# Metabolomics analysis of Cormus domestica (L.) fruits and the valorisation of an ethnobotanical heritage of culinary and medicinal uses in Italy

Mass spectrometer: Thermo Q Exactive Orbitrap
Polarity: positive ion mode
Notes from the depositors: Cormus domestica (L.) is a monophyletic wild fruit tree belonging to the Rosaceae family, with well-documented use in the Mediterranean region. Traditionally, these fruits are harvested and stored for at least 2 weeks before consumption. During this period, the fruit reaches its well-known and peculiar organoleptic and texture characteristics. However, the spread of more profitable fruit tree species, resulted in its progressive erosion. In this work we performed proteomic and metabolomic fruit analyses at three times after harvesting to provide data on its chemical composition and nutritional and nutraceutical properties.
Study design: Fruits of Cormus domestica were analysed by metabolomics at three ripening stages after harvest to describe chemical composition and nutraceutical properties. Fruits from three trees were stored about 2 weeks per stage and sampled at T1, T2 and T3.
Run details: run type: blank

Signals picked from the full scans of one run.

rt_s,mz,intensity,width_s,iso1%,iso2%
610,485.112,1.9e6,2,38,21
610,295.224,1.0e6,3,-,-
610,365.193,9.2e5,2,-,-
611,393.261,2.2e6,3,25,-
611,327.251,1.3e6,4,-,-
611,385.153,4.9e5,1,-,-
611,371.277,8.4e5,3,-,-
611,377.266,4.8e5,5,-,-
611,235.205,1.6e6,4,17,-
611,427.245,1.4e6,2,24,-
612,459.329,8.7e5,2,-,-
612,415.303,8.6e5,3,-,-
612,399.178,7.1e5,5,-,-
612,345.237,4.8e5,2,-,-
612,503.355,4.6e5,2,-,-
612,135.080,9.1e5,2,-,-
612,119.085,8.6e5,3,-,-
612,293.247,7.6e5,4,-,-
612,281.208,5.4e5,5,-,-
612,137.059,4.9e5,4,-,-
612,357.147,4.4e5,10,-,-
613,307.260,2.0e6,3,18,-
613,375.250,1.2e6,4,28,-
613,285.278,7.4e5,3,-,-
613,358.367,3.0e6,2,25,-
613,419.276,8.7e5,3,-,-
613,429.261,5.6e5,2,-,-
613,402.394,4.4e5,1,-,-
614,331.224,2.8e6,6,20,-
614,309.241,1.3e6,7,-,-
614,463.302,7.2e5,3,-,-
614,399.271,5.6e5,5,-,-
614,149.006,6.5e5,6,-,-
614,623.319,4.9e5,1,-,-
615,337.234,2.0e6,3,16,-
615,315.253,7.1e5,2,-,-
615,149.023,1.1e6,3,-,-
615,250.086,1.0e6,2,-,-
615,307.203,9.4e5,3,-,-
615,149.006,7.4e5,15,-,-
615,285.221,6.4e5,3,-,-
615,363.250,1.6e6,3,-,-
615,443.204,9.3e5,4,-,-
615,298.347,6.2e5,3,-,-
616,309.276,6.2e5,5,-,-
616,314.341,5.6e5,3,-,-
616,137.059,4.5e5,3,-,-
616,293.208,2.4e6,3,15,-
616,343.284,1.1e6,2,-,-
616,443.297,6.3e5,4,-,-
616,284.331,4.9e5,3,-,-
617,407.276,1.4e6,2,-,-
617,263.198,1.2e6,2,-,-
617,360.310,4.4e5,4,-,-
617,336.310,1.3e6,3,-,-
617,259.205,1.2e6,2,-,-
617,427.245,6.7e5,2,-,-
617,319.284,5.6e5,6,-,-
617,371.277,4.7e5,3,-,-
617,289.214,4.7e5,3,-,-
617,363.310,2.1e6,3,19,-
617,151.096,1.3e6,4,-,-
618,257.190,1.9e6,3,20,-
618,319.260,9.5e5,2,-,-
618,408.368,5.5e5,3,-,-
618,311.198,4.9e5,4,-,-
618,407.336,1.5e6,3,28,-
618,644.494,1.1e6,5,-,-
618,487.231,1.0e6,4,-,-
618,451.362,9.8e5,4,-,-
618,270.315,8.6e5,3,-,-
618,495.389,5.7e5,4,-,-
618,299.258,2.8e6,3,21,-
618,649.449,2.5e6,4,37,-
618,556.441,2.4e6,4,31,-
618,316.284,7.3e5,2,-,-
618,688.520,6.9e5,4,-,-
618,318.264,1.8e6,2,-,-
618,693.475,1.6e6,4,33,-
618,737.501,8.2e5,5,-,-
618,242.247,6.3e5,3,-,-
619,600.467,1.7e6,4,31,-
619,339.193,4.6e5,2,-,-
619,430.388,2.8e6,3,31,-
619,380.246,6.0e5,4,-,-
619,402.258,5.2e5,4,-,-
619,367.245,8.9e5,5,-,-
619,419.313,5.0e5,11,-,-
620,162.991,1.4e6,1,-,-
620,421.292,1.1e6,4,39,-
620,382.440,1.5e6,2,25,-
620,531.257,6.6e5,4,-,-
621,329.245,1.0e6,2,-,-
621,389.266,5.5e5,5,-,-
621,179.070,2.8e6,4,11,-
621,161.059,1.8e6,3,-,-
621,162.991,1.5e6,1,-,-
621,575.283,6.2e5,4,-,-
622,277.214,2.2e6,2,-,-
622,292.198,4.8e5,4,-,-
622,427.245,8.1e5,2,-,-
622,619.309,6.4e5,3,-,-
622,599.448,5.3e5,2,-,-
622,356.315,4.4e5,6,-,-
622,349.214,4.3e5,4,-,-
622,407.276,1.8e6,2,26,-
622,433.153,4.4e5,3,-,-
623,425.287,2.3e6,2,23,-
623,421.340,1.8e6,2,-,-
623,399.358,1.3e6,2,26,-
623,345.300,5.7e5,7,-,-
623,327.289,4.5e5,7,-,-
623,371.219,1.5e6,2,-,-
623,141.091,6.5e5,4,-,-
623,137.059,5.4e5,5,-,-
623,237.221,4.9e5,29,-,-
624,374.302,5.9e5,3,-,-
624,149.018,6.3e5,5,-,-
624,320.316,4.6e5,1,-,-
624,313.213,4.5e5,1,-,-
624,295.263,1.9e6,7,19,-
624,292.284,1.3e6,2,-,-
624,439.266,1.2e6,2,-,-
624,332.279,1.0e6,2,-,-
624,360.310,5.2e5,2,-,-
624,351.229,5.1e5,2,-,-
624,353.208,5.1e5,2,-,-
624,303.229,5.0e5,10,-,-
625,319.284,1.1e6,3,-,-
625,149.023,9.9e5,10,-,-
625,336.310,9.6e5,2,-,-
625,380.337,9.3e5,2,-,-
625,363.310,6.5e5,2,-,-
625,162.991,1.5e6,5,-,-
625,424.363,8.1e5,2,-,-
626,518.374,5.1e5,2,-,-
626,361.234,2.3e6,2,26,-
626,149.006,8.2e5,17,-,-
626,137.059,5.2e5,3,-,-
626,188.164,4.4e5,23,-,-
626,399.211,1.4e6,2,-,-
626,309.240,9.0e5,3,-,-
626,377.229,4.9e5,2,-,-
627,267.229,1.7e6,4,-,-
627,377.266,1.2e6,2,-,-
627,335.221,1.2e6,3,-,-
627,379.281,4.8e5,5,-,-
627,405.297,8.1e5,2,-,-
628,295.224,8.7e5,3,-,-
628,421.292,9.4e5,2,-,-
628,447.356,5.1e5,2,-,-
628,292.198,4.8e5,4,-,-
628,281.266,4.8e5,4,-,-
628,302.245,3.0e6,2,20,-
628,340.393,7.2e5,2,-,-
628,289.273,5.0e5,8,-,-
629,559.131,2.1e6,2,44,29
629,554.175,6.6e5,2,-,-
629,306.300,6.5e5,3,-,-
629,327.229,4.5e5,3,-,-
629,89.060,4.3e5,4,-,-
629,270.279,1.6e6,2,-,-
629,292.261,1.3e6,2,-,-
629,751.517,1.1e6,5,-,-
629,333.276,1.0e6,2,-,-
629,270.910,5.2e5,125,-,-
630,707.491,2.1e6,5,46,-
630,378.357,9.8e5,3,-,-
630,409.266,8.3e5,5,56,-
630,435.308,7.3e5,5,-,-
630,309.276,5.8e5,13,-,-
630,371.256,5.5e5,3,-,-
630,406.789,4.9e5,4,-,-
630,151.096,2.5e6,3,-,-
630,614.483,2.4e6,5,36,-
630,658.509,1.6e6,5,-,-
630,195.122,1.6e6,4,-,-
630,527.434,1.5e6,5,19,-
630,422.383,1.4e6,3,-,-
630,339.250,1.3e6,3,-,-
630,387.253,1.0e6,4,42,-
630,333.300,9.0e5,3,-,-
630,457.313,7.9e5,3,-,-
630,371.162,7.1e5,7,-,-
630,431.279,6.0e5,5,-,-
630,501.339,4.4e5,4,-,-
630,313.273,2.7e6,3,24,-
630,277.214,2.7e6,2,16,-
630,421.352,1.5e6,3,26,-
630,413.287,1.0e6,5,-,-
630,553.430,5.9e5,5,-,-
630,509.404,5.7e5,5,-,-
630,302.936,5.6e5,50,-,-
630,339.157,5.3e5,6,-,-
630,365.240,5.2e5,5,-,-
630,245.078,4.4e5,19,-,-
630,283.175,4.4e5,3,-,-
631,162.991,1.5e6,4,-,-
631,465.378,1.1e6,4,-,-
631,330.300,6.4e5,2,-,-
631,307.224,1.8e6,2,-,-
631,496.339,1.3e6,2,-,-
631,369.261,1.3e6,2,-,-
631,518.321,9.5e5,2,-,-
631,702.536,7.4e5,5,-,-
631,659.513,5.4e5,5,-,-
631,428.801,4.7e5,4,-,-
631,360.310,4.3e5,1,-,-
631,332.279,1.5e6,2,-,-
631,104.107,1.3e6,2,-,-
631,353.209,6.3e5,2,-,-
632,325.235,1.4e6,2,-,-
632,297.279,2.9e6,2,19,-
632,165.091,6.4e5,3,-,-
632,407.276,6.9e5,2,-,-
632,137.059,4.4e5,3,-,-
633,149.018,6.3e5,11,-,-
633,162.991,1.6e6,3,-,-
633,421.292,1.5e6,2,-,-
633,405.203,7.1e5,2,-,-
634,523.360,5.4e5,3,-,-
634,267.229,1.3e6,2,-,-
634,371.232,5.0e5,5,-,-
634,427.303,6.2e5,3,-,-
634,381.261,4.4e5,10,-,-
635,499.128,7.5e5,3,-,-
635,99.044,4.4e5,10,-,-
635,377.266,2.5e6,2,27,-
635,383.276,1.2e6,2,-,-
636,351.250,3.2e6,4,19,-
636,162.991,1.4e6,2,-,-
636,329.268,5.5e5,4,-,-
636,291.229,4.6e5,9,-,-
637,303.229,5.3e5,4,-,-
637,339.250,2.8e6,2,21,-
637,322.271,8.2e5,2,-,-
637,282.221,2.0e6,2,25,-
637,419.313,7.2e5,3,-,-
638,162.991,1.4e6,3,-,-
638,421.292,2.7e6,2,25,-
638,435.307,7.8e5,2,-,-
639,295.224,1.6e6,2,-,-
639,330.300,8.0e5,3,-,-
639,449.323,6.3e5,4,-,-
639,351.229,4.8e5,2,-,-
639,281.245,1.1e6,4,-,-
639,295.263,1.1e6,3,-,-
639,358.331,4.6e5,2,-,-
640,416.274,4.9e5,5,-,-
640,162.991,1.3e6,1,-,-
640,537.376,9.6e5,3,-,-
640,347.292,8.8e5,2,-,-
640,376.318,5.8e5,2,-,-
640,394.261,5.7e5,5,-,-
640,149.023,1.0e6,10,-,-
640,721.507,8.0e5,5,-,-
640,141.091,5.7e5,102,-,-
640,716.551,5.0e5,4,-,-
640,405.297,4.9e5,2,-,-
641,633.454,2.4e6,5,39,-
641,628.499,1.6e6,2,35,-
641,677.480,1.5e6,5,35,-
641,672.525,1.1e6,5,30,-
641,584.473,2.5e6,2,35,-
641,364.342,2.1e6,3,24,-
641,327.289,1.5e6,2,-,-
641,395.276,8.2e5,4,-,-
641,344.316,6.2e5,1,-,-
641,347.315,5.4e5,3,-,-
641,361.271,4.8e5,5,-,-
641,137.058,4.6e5,28,-,-
642,151.096,1.4e6,3,-,-
642,391.341,1.3e6,3,-,-
642,436.399,9.2e5,3,-,-
642,392.373,7.8e5,3,-,-
642,149.006,7.3e5,13,-,-
642,435.367,6.1e5,4,-,-
642,378.221,5.0e5,2,-,-
642,162.991,1.3e6,5,-,-
642,329.268,2.8e6,2,19,-
642,291.229,7.0e5,3,-,-
643,346.295,9.0e5,2,-,-
643,421.292,5.5e5,1,-,-
643,400.305,2.5e6,2,23,-
643,161.096,1.4e6,2,-,-
643,265.180,1.3e6,2,-,-
643,320.235,6.0e5,2,-,-
643,177.091,5.8e5,1,-,-
643,273.146,5.3e5,2,-,-
643,366.231,5.2e5,3,-,-
643,372.248,5.1e5,5,-,-
644,384.310,2.9e6,2,25,-
644,435.308,1.1e6,2,-,-
644,159.117,5.8e5,2,-,-
644,633.149,2.4e6,2,64,39
644,628.194,1.2e6,2,59,41
644,427.389,5.9e5,2,-,-
644,438.503,4.6e5,2,-,-
644,347.255,1.8e6,2,-,-
644,293.247,7.7e5,5,-,-
644,449.372,6.2e5,2,-,-
644,270.279,5.6e5,7,-,-
645,415.236,2.5e6,2,25,-
645,369.240,2.0e6,2,-,-
645,399.259,5.8e5,2,-,-
645,380.285,5.3e5,2,-,-
645,683.542,5.3e5,1,-,-
645,439.203,5.2e5,1,-,-
645,331.284,2.4e6,2,21,-
645,421.253,2.1e6,2,22,-
645,348.310,1.7e6,2,-,-
645,271.226,5.6e5,15,-,-
645,137.060,5.1e5,19,-,-
645,242.247,5.1e5,6,-,-
645,157.122,4.9e5,30,-,-
645,173.117,4.7e5,12,-,-
645,123.091,4.6e5,32,-,-
645,253.216,4.4e5,5,-,-
646,149.006,9.7e5,18,-,-
647,363.250,5.8e5,3,-,-
647,433.328,5.3e5,3,-,-
647,365.266,2.6e6,3,20,-
647,400.305,1.0e6,2,-,-
647,405.297,9.3e5,2,-,-
647,365.200,5.7e5,1,-,-
648,384.310,2.1e6,2,28,-
648,325.211,1.5e6,2,-,-
648,135.080,1.2e6,2,-,-
648,319.195,7.1e5,2,-,-
648,449.323,5.4e5,2,-,-
648,343.161,5.1e5,1,-,-
648,451.339,4.7e5,4,-,-
648,223.130,4.5e5,31,-,-
648,435.307,1.6e6,2,-,-
648,265.179,1.2e6,2,-,-
648,159.117,9.7e5,2,-,-
648,276.229,5.2e5,12,-,-
648,303.229,4.7e5,3,-,-
648,343.284,4.4e5,2,-,-
648,193.083,4.4e5,19,-,-
648,194.115,4.4e5,7,-,-
648,239.089,4.3e5,94,-,-
649,457.328,1.5e6,2,33,-
649,162.991,1.4e6,3,-,-
649,374.326,9.2e5,2,-,-
649,395.255,6.9e5,2,-,-
649,447.269,6.7e5,2,-,-
649,357.299,6.3e5,2,-,-
649,441.252,6.4e5,2,-,-
650,337.271,1.4e6,2,-,-
650,149.023,1.2e6,4,-,-
650,361.307,6.8e5,2,-,-
650,228.195,2.5e6,2,-,-
650,250.177,1.1e6,2,-,-
650,381.261,6.4e5,3,-,-
651,573.146,1.2e6,2,55,-
651,568.191,7.2e5,2,45,-
651,281.662,4.3e5,1,-,-
651,104.107,2.9e6,2,-,-
651,524.371,1.6e6,2,30,-
651,546.352,1.3e6,2,35,-
651,341.305,1.1e6,2,-,-
651,149.023,1.1e6,2,-,-
652,367.281,1.7e6,3,21,-
652,149.018,6.5e5,23,-,-
652,223.093,4.6e5,68,-,-
652,482.324,5.4e5,2,-,-
652,383.313,5.0e5,2,-,-
652,466.534,2.5e6,2,34,-
653,406.329,2.2e6,3,28,-
653,343.284,1.1e6,2,-,-
653,377.211,1.1e6,5,-,-
653,449.323,8.3e5,3,-,-
653,360.310,5.3e5,2,-,-
653,155.106,5.0e5,4,-,-
653,104.070,5.7e5,76,-,-
653,384.346,4.6e5,3,-,-
653,305.245,2.1e6,2,-,-
653,162.991,1.3e6,4,-,-
653,411.250,8.7e5,2,-,-
654,339.287,4.8e5,7,-,-
655,408.308,2.0e6,2,24,-
655,228.195,1.3e6,2,-,-
655,250.177,6.1e5,2,-,-
655,162.991,1.3e6,2,-,-
655,406.252,1.1e6,2,44,-
655,368.285,4.5e5,3,-,-
656,441.297,4.6e5,22,-,-
656,284.294,3.1e6,2,19,-
656,707.168,2.3e6,2,65,49
656,702.213,1.2e6,2,-,-
656,419.313,7.3e5,2,-,-
656,237.079,4.4e5,12,-,-
657,703.214,8.6e5,2,65,-
657,480.550,6.8e5,2,-,-
657,463.339,6.4e5,5,-,-
657,162.991,1.4e6,3,-,-
657,449.323,8.6e5,2,-,-
657,357.300,5.0e5,2,-,-
657,408.347,1.7e6,4,28,-
